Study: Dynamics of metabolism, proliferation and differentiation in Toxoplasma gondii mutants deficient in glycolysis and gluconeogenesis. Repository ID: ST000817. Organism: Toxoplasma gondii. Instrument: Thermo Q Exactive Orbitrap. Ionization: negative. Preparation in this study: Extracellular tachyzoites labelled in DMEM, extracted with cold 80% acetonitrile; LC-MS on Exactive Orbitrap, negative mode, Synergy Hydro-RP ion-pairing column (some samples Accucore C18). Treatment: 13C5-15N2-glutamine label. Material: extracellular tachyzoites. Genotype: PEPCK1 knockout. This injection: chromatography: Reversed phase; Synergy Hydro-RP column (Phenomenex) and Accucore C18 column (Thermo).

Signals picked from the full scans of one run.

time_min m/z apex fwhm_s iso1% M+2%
17.05 433.188 9.3e4 5 - -
17.05 451.130 9.1e4 13 - -
17.05 111.044 8.9e4 12 - -
17.05 227.092 8.3e4 18 - -
17.05 275.113 6.8e4 7 - -
17.05 251.148 6.7e4 7 - -
17.05 138.012 6.7e4 4 - -
17.05 779.563 6.2e4 2 - -
17.06 185.117 3.3e5 65 - -
17.06 123.007 1.8e5 50 - -
17.06 153.054 1.6e5 49 - -
17.06 257.139 8.4e4 9 - -
17.06 583.378 7.6e4 12 - -
17.06 693.532 7.3e4 3 - -
17.06 111.007 6.9e4 2 - -
17.06 455.250 6.7e4 5 - -
17.06 227.128 1.4e5 29 - -
17.06 213.076 1.2e5 30 - -
17.06 241.107 9.3e4 11 - -
17.07 129.974 2.7e5 22 - -
17.07 197.081 2.3e5 55 - -
17.07 149.023 1.5e5 33 - -
17.07 215.092 1.2e5 23 - -
17.07 225.112 1.2e5 33 - -
17.07 225.076 8.3e4 13 - -
17.07 108.005 7.3e4 7 - -
17.07 213.149 6.3e4 2 - -
17.07 167.070 1.8e5 49 - -
17.07 172.068 1.8e5 20 - -
17.07 101.023 1.3e5 20 - -
17.07 229.071 1.3e5 11 - -
17.07 153.018 1.2e5 10 - -
17.07 179.070 1.2e5 31 - -
17.07 114.988 1.0e5 8 - -
17.07 158.081 9.9e4 5 - -
17.07 212.998 8.8e4 8 - -
17.07 243.087 7.9e4 3 - -
17.07 255.160 6.2e4 10 - -
17.08 165.054 3.4e5 85 - -
17.08 169.049 2.9e5 54 - -
17.08 155.034 2.5e5 49 - -
17.08 197.117 2.3e5 55 - -
17.08 201.076 1.9e5 22 - -
17.08 213.112 1.8e5 26 - -
17.08 139.039 1.7e5 75 - -
17.08 141.018 1.6e5 17 - -
17.08 333.938 1.1e5 9 - -
17.08 229.144 1.0e5 11 - -
17.08 243.123 8.8e4 5 - -
17.08 243.160 8.6e4 16 - -
17.08 257.175 7.7e4 17 - -
17.08 164.034 6.5e4 11 - -
17.08 502.849 1.0e5 11 - -
17.08 125.059 9.1e4 14 - -
17.08 549.892 8.3e4 10 - -
17.08 193.050 8.2e4 17 - -
17.08 166.050 8.2e4 16 - -
17.08 267.160 7.3e4 5 - -
17.08 462.162 6.9e4 7 - -
17.09 186.084 1.8e5 19 - -
17.09 141.091 1.4e5 20 - -
17.09 313.238 1.1e5 20 - -
17.09 225.149 9.7e4 11 - -
17.09 298.246 9.0e4 3 - -
17.09 205.071 7.9e4 4 - -
17.09 380.159 3.3e5 20 - -
17.09 181.049 1.8e5 67 - -
17.09 433.127 1.6e5 15 - -
17.09 573.089 1.0e5 12 - -
17.09 139.002 9.0e4 10 - -
17.09 221.081 8.3e4 16 - -
17.09 303.144 7.8e4 2 - -
17.09 228.902 1.6e5 18 - -
17.09 501.115 9.4e4 11 - -
17.09 193.086 8.6e4 9 - -
17.09 197.962 7.9e4 9 - -
17.09 469.913 6.9e4 6 - -
17.10 298.887 1.8e5 14 - -
17.10 714.843 1.5e5 7 - -
17.10 230.899 9.9e4 9 - -
17.10 181.975 7.6e4 4 - -
17.10 432.865 1.7e5 12 - -
17.10 568.840 1.4e5 9 - -
17.10 481.905 1.1e5 9 - -
17.10 401.925 8.2e4 5 - -
17.10 318.952 8.1e4 9 - -
17.10 662.830 7.4e4 7 - -
17.10 187.934 7.3e4 6 - -
17.10 792.859 6.3e4 5 - -
17.10 333.135 6.2e4 3 - -
17.11 583.118 2.4e5 9 24 -
17.11 646.856 2.2e5 8 - -
17.11 500.852 1.9e5 7 - -
17.11 536.884 1.6e5 8 - -
17.11 345.929 1.4e5 14 - -
17.11 184.915 1.3e5 9 - -
17.11 458.868 1.2e5 10 - -
17.11 580.866 1.1e5 9 - -
17.11 636.827 1.0e5 7 - -
17.11 638.824 9.8e4 3 - -
